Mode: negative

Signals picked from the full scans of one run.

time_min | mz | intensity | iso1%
3.23 | 387.116 | 6.5e2 | -
3.23 | 480.999 | 5.4e2 | -
3.23 | 179.063 | 3.4e2 | -
3.23 | 544.956 | 2.5e2 | -
3.23 | 122.963 | 2.2e2 | -
3.23 | 590.948 | 1.9e2 | -
3.23 | 546.954 | 1.8e2 | -
3.23 | 611.877 | 1.2e2 | -
3.23 | 609.879 | 8.0e1 | -
3.23 | 841.067 | 5.8e1 | -
3.25 | 471.134 | 5.1e2 | 30
3.25 | 838.067 | 5.5e1 | -
3.26 | 551.157 | 3.1e2 | -
3.28 | 625.119 | 9.7e2 | -
3.30 | 306.773 | 6.9e1 | -
3.30 | 248.931 | 4.4e1 | -
3.32 | 304.774 | 7.5e1 | -
3.32 | 308.775 | 4.8e1 | -
3.33 | 307.773 | 4.3e1 | -
3.35 | 493.090 | 1.6e3 | -
3.35 | 302.775 | 5.9e1 | -
3.37 | 492.082 | 2.8e3 | -
3.37 | 448.044 | 1.2e3 | -
3.37 | 502.961 | 2.2e2 | -
3.37 | 479.028 | 7.7e1 | -
3.37 | 672.903 | 4.8e1 | -
3.40 | 620.960 | 1.6e2 | -
3.40 | 622.952 | 1.1e2 | -
3.40 | 720.844 | 9.5e1 | -
3.40 | 721.856 | 5.2e1 | -
3.44 | 305.773 | 5.5e1 | -
3.50 | 771.173 | 8.1e2 | -
3.52 | 755.180 | 4.2e3 | 38
3.52 | 811.100 | 3.5e2 | -
3.52 | 881.057 | 1.8e2 | 74
3.52 | 877.055 | 1.1e2 | -
3.52 | 879.061 | 8.9e1 | -
3.52 | 727.218 | 7.6e1 | -
3.52 | 901.065 | 6.6e1 | -
3.55 | 609.124 | 1.3e3 | -
3.55 | 755.005 | 6.7e1 | -
3.59 | 146.893 | 4.2e1 | -
3.62 | 639.134 | 3.2e2 | -
3.62 | 885.235 | 2.6e2 | -
3.62 | 248.930 | 3.8e1 | -
3.66 | 508.080 | 3.1e2 | -
3.66 | 310.773 | 3.9e1 | -
3.71 | 739.184 | 1.6e4 | 40
3.71 | 771.174 | 1.3e3 | -
3.71 | 841.107 | 7.8e2 | 41
3.71 | 885.073 | 6.5e2 | -
3.71 | 882.074 | 4.1e2 | -
3.71 | 795.105 | 4.1e2 | -
3.71 | 887.080 | 3.5e2 | -
3.71 | 879.069 | 3.2e2 | -
3.71 | 943.025 | 2.1e2 | -
3.71 | 797.100 | 2.0e2 | -
3.71 | 775.164 | 1.7e2 | -
3.71 | 839.107 | 1.6e2 | -
3.71 | 917.052 | 8.5e1 | -
3.71 | 940.006 | 7.7e1 | -
3.74 | 514.147 | 4.4e2 | 31
3.78 | 551.153 | 2.4e2 | -
3.78 | 308.772 | 4.6e1 | -
3.83 | 537.182 | 4.8e1 | -
3.84 | 594.136 | 2.7e2 | 30
3.86 | 231.059 | 5.6e2 | -
3.86 | 775.146 | 1.7e2 | -
3.89 | 755.180 | 3.1e3 | -
3.89 | 477.043 | 2.5e3 | 28
3.91 | 389.109 | 1.1e3 | 25
3.91 | 551.157 | 6.7e2 | 29
3.91 | 676.038 | 1.2e2 | -
3.91 | 646.083 | 8.2e1 | -
3.93 | 704.043 | 1.6e2 | 57
3.93 | 1087.184 | 1.6e2 | -
3.95 | 1219.263 | 3.3e4 | 59
3.95 | 609.724 | 1.7e3 | -
3.95 | 711.050 | 1.5e3 | 33
3.95 | 1347.153 | 1.2e3 | -
3.95 | 755.016 | 1.0e3 | -
3.95 | 1345.148 | 1.0e3 | -
3.95 | 1217.249 | 9.1e2 | -
3.95 | 753.015 | 7.1e2 | -
3.95 | 754.017 | 6.0e2 | -
3.95 | 757.018 | 5.5e2 | 39
3.95 | 737.006 | 5.0e2 | -
3.95 | 734.007 | 3.3e2 | -
3.95 | 736.006 | 2.7e2 | -
3.95 | 1272.179 | 2.4e2 | -
3.95 | 623.107 | 2.3e2 | -
3.95 | 739.010 | 2.2e2 | -
3.95 | 834.988 | 2.2e2 | -
3.95 | 733.013 | 2.1e2 | -
3.95 | 715.047 | 1.7e2 | -
3.95 | 708.055 | 1.7e2 | -
3.95 | 121.024 | 1.1e2 | -
3.95 | 876.892 | 1.1e2 | 69
3.95 | 768.994 | 8.9e1 | 55
3.95 | 732.007 | 8.8e1 | -
